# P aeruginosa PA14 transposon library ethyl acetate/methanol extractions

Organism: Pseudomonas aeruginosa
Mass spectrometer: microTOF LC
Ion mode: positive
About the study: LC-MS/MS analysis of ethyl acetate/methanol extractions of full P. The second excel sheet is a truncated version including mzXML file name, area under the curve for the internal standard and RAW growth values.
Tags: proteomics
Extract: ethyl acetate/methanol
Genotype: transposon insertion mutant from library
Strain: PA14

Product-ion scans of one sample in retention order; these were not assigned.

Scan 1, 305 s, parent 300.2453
#Mass rel_int
298.217 100
159.069 99
172.078 53
184.076 41
185.084 26
160.073 12
173.082 10
186.091 10
214.125 4
168.084 4
198.093 3

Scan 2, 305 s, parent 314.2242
#Mass rel_int
175.065 100
159.069 82
312.208 46
162.053 43
188.070 37
176.073 35
146.061 34
172.074 29
174.051 29
199.057 27
196.082 20
189.077 19
186.084 17
221.103 16
227.103 15
298.215 15
173.085 13
132.044 12
209.081 11
171.070 10
197.083 10
268.140 10

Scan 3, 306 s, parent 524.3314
#Mass rel_int
381.261 100
357.187 52
211.127 20
153.124 14
184.097 11
287.116 10
317.131 10
203.024 10
263.045 9
85.028 9
135.123 9
194.124 9
329.150 9
171.145 9
183.096 8
203.097 8
313.159 8
245.111 8
251.125 8
272.163 8
380.255 8
136.118 8

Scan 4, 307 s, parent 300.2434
#Mass rel_int
298.217 100
159.068 67
172.076 60
185.088 33
173.082 19
184.076 19
146.071 10
298.329 9
168.081 8
174.090 8
171.070 7
186.082 6
257.785 6
175.077 6
284.176 6
158.064 5
206.152 5
229.154 5
130.081 5
176.075 5
198.096 5
228.146 5

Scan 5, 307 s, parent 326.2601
#Mass rel_int
324.230 100
172.078 85
159.071 39
198.094 32
173.086 26
184.077 23
186.091 19
160.075 12
183.071 11
185.081 10
211.096 8
214.109 7
199.097 7
226.119 5
168.082 5
170.063 5
210.087 4
224.112 4
200.102 4
175.070 3
109.107 3
182.103 3

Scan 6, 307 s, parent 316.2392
#Mass rel_int
314.214 100
159.070 67
175.062 55
188.072 41
186.087 25
298.213 19
176.069 19
146.063 15
172.080 13
162.060 12
242.146 9
209.089 9
158.061 8
170.096 8
228.109 7
120.040 7
160.078 7
130.065 6
270.190 6
147.064 5
215.134 5
230.120 5

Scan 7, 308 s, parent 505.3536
#Mass rel_int
153.128 100
171.139 54
135.118 26
154.132 15
111.119 9
172.143 6
83.090 5
97.068 5
136.122 4
93.071 4
109.101 4
95.084 4
101.059 3
316.065 2

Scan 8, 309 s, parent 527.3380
#Mass rel_int
381.265 100
357.192 98
211.135 84
382.267 35
187.055 13
358.196 9
212.125 8
415.229 7
305.122 6
205.028 5
169.049 5
357.987 5
392.763 5
409.183 5
253.140 5
227.094 5
397.227 5
247.212 4
207.014 4
85.035 4
147.084 4
330.147 4

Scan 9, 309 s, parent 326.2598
#Mass rel_int
324.234 100
172.078 84
198.094 56
184.081 53
160.075 52
159.072 36
173.087 30
199.097 20
183.079 15
186.094 14
171.071 13
200.101 13
185.080 10
161.060 7
224.107 7
144.036 6
210.088 6
298.229 6
95.089 6
162.056 6
146.026 5
242.157 5

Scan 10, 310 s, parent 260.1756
#Mass rel_int
175.062 100
176.072 36
188.074 34
146.065 32
147.068 19
258.154 19
172.969 15
249.915 14
162.061 9

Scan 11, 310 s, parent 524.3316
#Mass rel_int
211.132 100
381.264 70
357.197 60
153.127 15
171.138 14
374.154 12
409.175 11
355.192 10
227.094 9
243.051 9
431.361 9
135.116 9
183.084 9
382.269 8
329.140 8
97.070 8
469.128 8
146.999 8
161.011 7
301.120 7
345.220 7
263.031 7

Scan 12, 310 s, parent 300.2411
#Mass rel_int
298.225 100
184.080 96
159.072 84
172.075 78
186.058 61
187.059 38
114.963 35
110.980 33
131.050 33
175.071 33
198.097 30
100.082 29
130.067 28
174.050 28
164.066 27
270.202 26
210.042 23
173.100 22
298.349 22

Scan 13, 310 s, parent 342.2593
#Mass rel_int
340.233 100
159.072 95
186.055 77
162.064 73
158.057 68
183.065 62
196.075 58
175.058 54
200.082 51
145.018 50
184.068 48
171.109 45
211.105 45
324.225 45
156.083 43
172.082 42
240.138 42
177.075 40
95.089 39
185.086 39
245.272 39
232.117 38

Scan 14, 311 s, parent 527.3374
#Mass rel_int
381.261 100
211.133 71
357.193 66
382.269 22
187.057 10
169.049 8
212.134 7
358.187 7
301.141 6
263.111 5
209.091 5
306.128 5
159.003 4
423.022 4
193.125 4
229.145 4
381.135 4
383.258 4
245.232 4
305.137 4
281.112 3
212.859 3

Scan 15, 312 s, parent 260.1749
#Mass rel_int
175.064 100
188.075 46
176.070 22
91.056 18
147.067 18
146.061 15
159.076 14
133.057 14
131.072 13
258.144 13
186.054 13
187.056 11
162.048 10
203.089 10

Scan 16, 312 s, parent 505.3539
#Mass rel_int
153.129 100
171.140 63
135.120 26
154.134 11
107.089 9
109.101 7
111.092 6
136.123 5
83.089 5
97.071 4
135.042 4
249.150 4
172.143 3
425.911 3
329.267 3
172.050 2
82.075 2
311.021 2
181.161 2
129.059 2
129.131 2
259.128 2

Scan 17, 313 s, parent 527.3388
#Mass rel_int
357.192 100
381.261 96
211.135 78
212.134 16
187.062 14
382.271 14
358.195 14
301.144 7
409.188 6
185.016 6
331.178 6
339.782 5
169.056 5
393.230 5
332.153 5
340.276 5
269.103 5
281.133 5
173.061 5
329.163 4
382.714 4
189.061 4

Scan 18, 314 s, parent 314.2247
#Mass rel_int
314.220 100
175.063 49
245.101 42
199.061 30
312.207 28
188.075 26
209.094 25
210.090 24
159.070 20
186.054 19
184.079 17
176.076 14
149.030 14
172.071 14
81.045 13
263.119 13
179.023 12
297.338 12
167.039 10
272.175 10
162.064 10
281.133 10

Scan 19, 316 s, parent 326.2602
#Mass rel_int
172.078 100
324.233 79
159.071 78
198.092 34
160.073 26
173.084 23
184.079 16
186.090 16
185.081 15
199.098 12
212.107 11
200.108 11
183.071 9
175.991 7
239.132 7
232.282 7
131.072 6
158.060 6
311.145 6
256.186 5
130.067 5
156.084 5

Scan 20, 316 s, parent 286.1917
#Mass rel_int
186.059 100
175.065 77
188.070 73
201.077 29
147.076 18
145.050 17
176.072 15
146.071 13
200.069 12
177.075 11
145.104 10
172.081 10
273.101 10
143.084 10
214.120 10
284.198 10
187.058 9
271.135 9
174.060 8
192.035 8
133.065 8

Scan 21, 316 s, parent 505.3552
#Mass rel_int
153.130 100
171.141 52
135.119 23
109.102 6
154.134 6
111.083 5
172.144 5
69.074 5
83.089 4
136.121 4
95.088 4
107.089 3
112.124 3
93.074 2

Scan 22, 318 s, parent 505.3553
#Mass rel_int
153.131 100
171.140 44
135.120 27
154.133 13
95.090 9
111.116 5
97.068 4
172.141 3
109.104 3
189.149 3
94.073 2
107.090 2
93.073 2

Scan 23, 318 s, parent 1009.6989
#Mass rel_int
171.140 100
153.130 50
189.151 32
359.282 17
172.142 11
341.269 10
293.125 9
135.120 6
239.092 4
154.133 4
275.121 3
342.277 3
199.168 2
221.079 2
360.288 2
153.059 2
294.129 2

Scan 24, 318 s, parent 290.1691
#Mass rel_int
288.199 100
175.065 30
188.073 16
287.186 5
130.062 5
143.008 5
241.076 4
165.064 4
169.043 4
191.056 4
221.103 4
239.082 4
185.090 3
201.078 3
176.076 3
183.105 3
288.342 2

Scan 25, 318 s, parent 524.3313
#Mass rel_int
381.265 100
357.191 99
211.132 95
305.126 25
153.130 22
129.052 20
135.118 18
358.202 18
382.261 17
271.944 17
397.220 17
187.057 15
112.997 12
263.117 12
290.161 12
227.095 12
335.146 11
263.042 11
302.171 11
329.128 11
349.163 11
301.020 9

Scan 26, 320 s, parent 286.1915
#Mass rel_int
186.058 100
175.066 59
146.061 25
188.067 20
200.075 20
174.055 13
187.059 12
159.067 11
200.174 10
212.069 10
172.081 10
123.126 8
129.066 8
161.092 8
202.088 8
133.050 8
270.107 8
284.320 7
148.074 5
268.172 5
189.082 5

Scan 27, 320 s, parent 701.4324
#Mass rel_int
409.294 100
315.103 47
555.343 37
333.117 32
503.251 30
211.131 16
531.286 16
556.352 15
357.189 14
414.179 13
394.216 11
186.023 10
316.111 10
410.297 10
245.032 10
153.127 9
330.227 9
411.292 9
699.388 9
557.375 9
263.051 9
110.108 8

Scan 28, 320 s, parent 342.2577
#Mass rel_int
159.071 100
158.068 93
188.071 81
172.077 75
324.227 69
144.046 57
235.166 55
272.175 48
184.072 43
185.076 43
214.125 43
325.234 42
226.115 40
230.120 39
207.086 36
202.090 34
239.180 30

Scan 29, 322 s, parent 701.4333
#Mass rel_int
409.293 100
315.106 40
555.348 26
410.298 20
211.136 15
503.247 15
316.101 15
333.117 12
239.165 12
489.315 11
598.510 8
167.002 8
531.270 7
556.339 7
312.247 6
361.198 6
212.124 6
319.155 6
448.795 6
317.109 6
165.170 5
229.144 5

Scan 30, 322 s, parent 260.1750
#Mass rel_int
175.063 100
176.065 17
147.068 16
186.061 14
188.074 14
119.079 9
202.081 9
167.035 9
172.089 8
184.072 8
146.068 7
200.075 6
179.031 6
191.090 6
185.059 5
258.158 5

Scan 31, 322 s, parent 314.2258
#Mass rel_int
175.063 100
314.221 75
188.074 58
312.210 34
84.085 28
221.111 26
199.070 24
143.076 23
176.075 21
184.077 20
185.085 20
174.068 19
186.061 18
119.085 17
146.057 16
202.094 16
159.019 16
175.847 15
231.088 14
149.022 13
243.050 13

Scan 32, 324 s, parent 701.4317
#Mass rel_int
315.108 100
409.294 86
555.349 45
333.119 45
503.240 33
410.291 22
316.114 19
531.281 16
239.164 13
504.250 12
385.214 11
211.137 10
441.199 10
169.051 9
357.184 9
306.139 9
556.340 9
374.169 7
240.163 7
589.811 7
143.000 6
217.177 6

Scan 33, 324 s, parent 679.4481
#Mass rel_int
181.159 100
153.130 95
171.140 87
199.172 72
163.151 47
135.118 28
239.096 19
111.047 16
154.132 14
182.166 14
293.124 11
275.112 11
257.106 10
201.081 9
153.056 9
172.144 8
109.104 8
107.092 8
147.064 8
85.031 7
200.179 7
189.151 7

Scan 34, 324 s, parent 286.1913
#Mass rel_int
186.056 100
175.064 45
146.065 21
174.060 16
200.071 15
147.069 14
188.073 13
187.061 10
202.090 10
118.072 8
190.078 8
111.881 7
189.075 7
284.329 7
197.075 6
203.089 6
206.097 6
172.064 6
201.077 6
281.133 6
120.048 5
162.040 5

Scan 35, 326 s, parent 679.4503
#Mass rel_int
171.140 100
199.172 100
181.162 82
153.131 78
163.147 72
200.174 25
239.095 20
135.121 20
172.143 17
153.058 16
182.160 14
129.060 12
164.151 11
157.048 10
85.031 9
171.064 9
213.075 9
293.126 9
189.159 9
107.089 8
154.130 8
257.092 7

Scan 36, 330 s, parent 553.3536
#Mass rel_int
357.191 100
211.134 84
407.279 70
187.059 22
169.049 14
408.280 13
409.287 13
127.039 11
303.191 9
239.171 8
355.120 8
111.114 8
219.135 7
250.187 7
495.058 7
171.138 7
189.008 7
185.025 6
385.220 6
146.034 6
238.147 6
493.046 6

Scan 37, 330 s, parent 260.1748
#Mass rel_int
176.067 100
175.068 82
188.072 53
172.081 51
212.107 48
133.050 44
160.042 41
215.125 29
256.130 29

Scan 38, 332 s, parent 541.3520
#Mass rel_int
357.190 100
395.279 58
211.130 52
497.275 45
396.284 39
371.195 27
340.324 25
297.228 21
71.046 20
225.145 19
123.112 18
358.189 17
84.085 16
283.263 16
343.257 16
260.165 15
244.175 14
329.221 13
366.341 13
213.148 13
349.211 13
176.999 12

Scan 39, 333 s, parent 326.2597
#Mass rel_int
159.068 100
184.084 49
172.079 31
185.085 27
253.120 27
255.131 21
146.026 20
168.081 20
175.062 20
190.035 19
289.130 18
229.154 18
227.123 17
160.066 16
158.064 14
200.075 14
203.098 14
324.197 14
167.043 14
281.133 14
179.040 12
183.062 12

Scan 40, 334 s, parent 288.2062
#Mass rel_int
286.183 100
175.064 81
186.054 51
176.069 34
187.058 21
147.070 16
202.087 15
146.062 12
189.083 12
188.070 10
133.050 9
148.072 9
204.062 8
275.191 8
160.044 7
193.069 7
203.089 7
285.295 6
286.340 5
200.066 5
214.075 4

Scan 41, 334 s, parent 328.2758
#Mass rel_int
326.250 100
159.071 24
184.082 22
271.125 12
140.148 11
124.993 8
263.114 8
172.083 8
217.064 8
326.375 8
85.035 8
293.241 8
123.020 7
159.003 7
285.220 7
166.994 6
201.005 6
228.142 6
273.913 6
325.105 6
185.099 6
253.109 6

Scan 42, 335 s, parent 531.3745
#Mass rel_int
153.129 100
171.139 76
179.144 67
161.136 63
135.120 41
137.136 39
95.086 23
163.147 15
93.072 15
81.074 15
162.136 13
136.122 11
155.143 11
97.106 10
119.088 10
109.068 9
111.119 8
197.159 8
154.133 8
107.084 7
151.154 7
121.102 6

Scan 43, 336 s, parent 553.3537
#Mass rel_int
407.280 100
211.132 91
357.189 68
409.298 33
408.281 23
169.045 16
447.500 13
358.197 11
410.308 11
237.144 9
239.162 9
346.286 9
451.243 8
97.063 7
143.114 7
85.031 7
550.640 7
133.108 6
212.137 6
245.082 6
292.172 6
364.672 6

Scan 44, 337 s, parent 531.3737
#Mass rel_int
153.130 100
179.143 50
181.162 36
171.142 35
137.130 32
161.132 32
163.152 31
81.074 21
111.109 17
135.117 16
199.174 11
107.089 11
162.140 11
85.064 8
95.092 7
172.148 7
83.054 6
355.155 6
133.098 6
314.210 6
154.138 6
156.147 6

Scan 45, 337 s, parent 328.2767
#Mass rel_int
326.250 100
172.079 51
159.071 35
184.074 25
185.082 21
228.152 13
152.119 12
305.125 12
242.169 10
189.008 10
326.387 9
306.128 8
213.092 8
198.093 7
98.975 7
112.996 7
216.773 7
231.137 7
229.077 7
237.125 7
245.116 7
285.155 7

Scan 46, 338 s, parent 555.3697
#Mass rel_int
409.289 100
211.132 82
357.192 81
553.339 78
385.217 62
407.279 38
239.157 32
410.296 28
187.054 21
237.146 20
429.747 17
212.134 16
383.199 15
290.019 13
188.063 11
255.156 11
537.320 11
245.122 11
269.207 11
287.171 11
482.726 11
199.103 10

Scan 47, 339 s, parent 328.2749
#Mass rel_int
326.248 100
159.069 50
172.082 28
184.076 18
185.082 15
173.080 9
189.069 8
203.029 7
85.029 6
186.084 6
153.025 6
131.087 6
227.113 6
270.197 6
160.072 6
231.127 6
245.112 6
263.103 6
213.101 5
202.118 5
187.094 5
221.045 5

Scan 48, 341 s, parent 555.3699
#Mass rel_int
357.191 100
409.296 78
211.134 63
239.168 21
385.225 20
169.045 15
410.287 15
386.209 10
187.053 9
237.115 8
411.310 8
407.273 8
358.196 8
269.103 7
70.067 6
356.141 6
71.052 6
349.163 6
257.182 6
383.208 6
212.134 5
359.191 5

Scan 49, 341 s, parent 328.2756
#Mass rel_int
326.253 100
172.079 73
214.116 35
185.085 31
159.073 28
184.076 25
273.143 24
245.092 22
173.077 19
255.152 19
189.008 17
213.129 16
247.192 16
176.059 15
228.065 15
203.061 14
211.151 14
231.081 14
326.149 14
204.025 14
187.094 13
326.393 13

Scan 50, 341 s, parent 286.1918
#Mass rel_int
175.062 100
186.054 61
172.106 13
200.066 13
187.064 12
188.069 12
130.067 11
176.076 11
190.026 10
168.075 10
116.052 9
120.053 9
272.175 8
202.095 8
189.079 7
146.065 7
185.085 7
159.068 6
198.097 5
174.068 5

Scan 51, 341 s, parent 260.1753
#Mass rel_int
175.067 100
188.070 59
244.155 53
238.157 47
133.028 34
258.154 33
146.060 30
203.134 30
222.165 29

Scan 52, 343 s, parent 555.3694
#Mass rel_int
409.294 100
211.132 78
357.192 73
385.219 39
187.059 36
410.293 24
239.166 23
358.202 22
169.052 14
553.335 13
359.197 11
530.237 10
301.971 9
331.131 9
386.223 9
409.484 8
223.116 8
409.162 7
411.301 7
451.287 7
260.155 7
263.124 7

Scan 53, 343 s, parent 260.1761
#Mass rel_int
147.070 100
175.070 86
186.053 60
130.067 44
245.182 40
202.091 39
181.109 37
188.072 37
148.074 32
244.180 28

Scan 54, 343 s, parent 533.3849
#Mass rel_int
153.129 100
181.160 90
163.150 54
171.139 48
199.171 40
135.118 36
111.082 19
154.136 18
182.163 12
121.104 12
136.118 11
139.116 9
172.155 9
164.152 8
107.090 8
125.107 7
83.089 7
134.938 6
155.145 6
97.070 5
109.104 5
95.089 5

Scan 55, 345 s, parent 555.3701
#Mass rel_int
409.294 100
357.190 82
211.131 39
239.163 30
385.220 26
358.196 23
410.297 22
169.048 10
411.279 8
386.215 7
409.905 7
470.383 7
212.137 6
359.190 6
187.054 6
245.041 5
537.360 5
112.083 5
243.090 5
189.797 5
352.266 5
255.243 5

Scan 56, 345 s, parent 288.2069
#Mass rel_int
186.059 100
175.065 70
286.182 62
142.064 14
188.082 10
118.065 9
131.065 8
159.069 8
121.111 8
171.062 7
176.067 7
146.061 7
271.271 6
189.075 5
187.079 5
226.144 5
203.916 5
174.068 4
216.098 4

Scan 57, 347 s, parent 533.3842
#Mass rel_int
181.161 100
153.130 91
163.149 73
199.171 52
171.138 46
135.120 27
154.132 12
107.088 12
83.089 9
97.072 9
182.164 7
189.148 7
200.177 7
164.151 7
93.072 5
172.142 5
121.104 4
125.101 4
201.176 4
123.115 3
109.101 3
137.139 3

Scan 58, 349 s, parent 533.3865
#Mass rel_int
153.128 100
181.161 89
163.150 56
171.140 33
135.119 31
199.170 28
182.164 13
164.151 10
97.101 9
125.098 8
172.142 7
95.087 7
154.132 6
109.104 5
111.086 5
83.081 5
69.073 5
81.072 4
93.070 4
123.123 4
121.100 4
115.078 4

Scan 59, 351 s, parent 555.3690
#Mass rel_int
409.293 100
357.183 76
211.133 53
385.219 43
212.134 31
358.194 27
239.160 24
169.053 21
410.304 20
451.283 16
458.392 13
179.142 12
268.172 11
286.185 10
244.114 9
246.991 9
288.198 9
553.454 9
198.087 8
314.223 8
340.322 7
409.738 7

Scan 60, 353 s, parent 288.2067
#Mass rel_int
286.185 100
186.054 71
175.065 70
188.070 42
147.071 18
214.088 17
146.060 13
187.065 13
189.078 12
176.065 10
158.067 10
174.058 10
198.087 9
260.144 9
201.077 9
272.132 9
162.051 8
184.080 7
93.062 7
154.067 7
177.066 5
200.075 5

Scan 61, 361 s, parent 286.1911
#Mass rel_int
175.064 100
186.056 72
188.074 65
147.078 45
200.072 42
214.093 30
189.078 26
176.070 26
199.066 20
146.057 18
190.052 18
268.183 17
132.081 16
103.068 15
187.078 13
202.090 12
159.073 11
196.038 11
201.068 11
174.059 10
284.348 10

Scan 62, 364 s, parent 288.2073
#Mass rel_int
286.184 100
186.056 95
175.066 77
188.072 57
176.064 51
146.064 21
202.088 17
209.128 17
187.061 15
133.057 15
190.140 13
212.106 13
148.070 12
214.101 12
201.086 12
184.085 11
174.060 11
172.072 10
200.075 9

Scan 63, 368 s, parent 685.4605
#Mass rel_int
409.278 100
149.014 97
682.577 97
359.795 84
302.104 81
359.227 81
441.320 77
331.271 71
327.234 68
300.169 65
682.411 65
